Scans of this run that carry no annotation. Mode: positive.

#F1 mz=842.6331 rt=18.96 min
784.630:83 783.484:100 659.640:13 184.080:6

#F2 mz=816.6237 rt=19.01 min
758.515:13 757.345:5 550.226:10 183.972:100

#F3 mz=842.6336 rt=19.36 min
784.522:100 783.552:22 183.946:15

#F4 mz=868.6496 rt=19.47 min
824.663:19 768.070:20 672.300:20 663.951:19 541.498:16 528.343:29 517.391:20 413.712:22 297.331:18 293.190:19 262.748:20 219.208:21 184.073:100 161.101:17 130.878:17 127.077:20 104.943:17 90.996:18

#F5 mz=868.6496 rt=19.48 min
810.565:100 809.628:29 808.572:22 612.306:4

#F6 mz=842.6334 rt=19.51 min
783.522:8 732.762:5 662.791:6 659.527:12 487.806:5 457.855:5 305.027:5 253.873:4 226.260:4 195.142:5 184.073:100 163.053:5 150.060:6 146.982:23 93.036:4

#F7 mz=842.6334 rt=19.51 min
824.559:6 815.592:4 810.599:5 784.575:89 783.472:100 782.492:6 659.605:5 464.274:4 458.364:4 184.091:8

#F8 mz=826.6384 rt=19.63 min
808.542:17 794.564:14 790.425:14 784.532:8 781.547:7 779.596:5 768.514:100 767.487:84 766.587:25 765.582:8 743.298:5 650.296:4 643.354:7 641.442:9 627.627:13 559.485:4 546.278:8 544.451:5 528.401:4 514.208:6 503.289:6 485.959:8 464.290:11 462.280:7 260.188:4 199.067:15 198.088:4 183.798:34

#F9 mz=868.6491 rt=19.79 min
751.508:7 672.747:7 591.190:6 582.271:6 490.364:14 274.279:7 184.073:100 121.992:7

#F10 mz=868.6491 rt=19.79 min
810.629:100 809.540:12 490.380:6

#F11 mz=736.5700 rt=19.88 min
185.973:11 184.988:28 183.993:100

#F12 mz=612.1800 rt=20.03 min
420.993:6 417.033:13 416.037:5 415.035:4 402.982:29 401.984:10 400.983:9 357.067:100 356.070:43 355.069:69 346.974:4 328.963:5 301.058:10 300.062:6 299.061:12 287.006:19 286.009:12 285.009:29 283.048:20 282.051:14 281.051:31 268.996:17 267.999:12 266.998:25 241.091:4 239.095:11 223.080:22 222.084:15 221.084:54 151.041:5 149.044:29 147.065:17

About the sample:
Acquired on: LTQ Velos ETD
Sample: run type: pooled QC; method: LC-MS/MS lipidomics, positive mode
Title: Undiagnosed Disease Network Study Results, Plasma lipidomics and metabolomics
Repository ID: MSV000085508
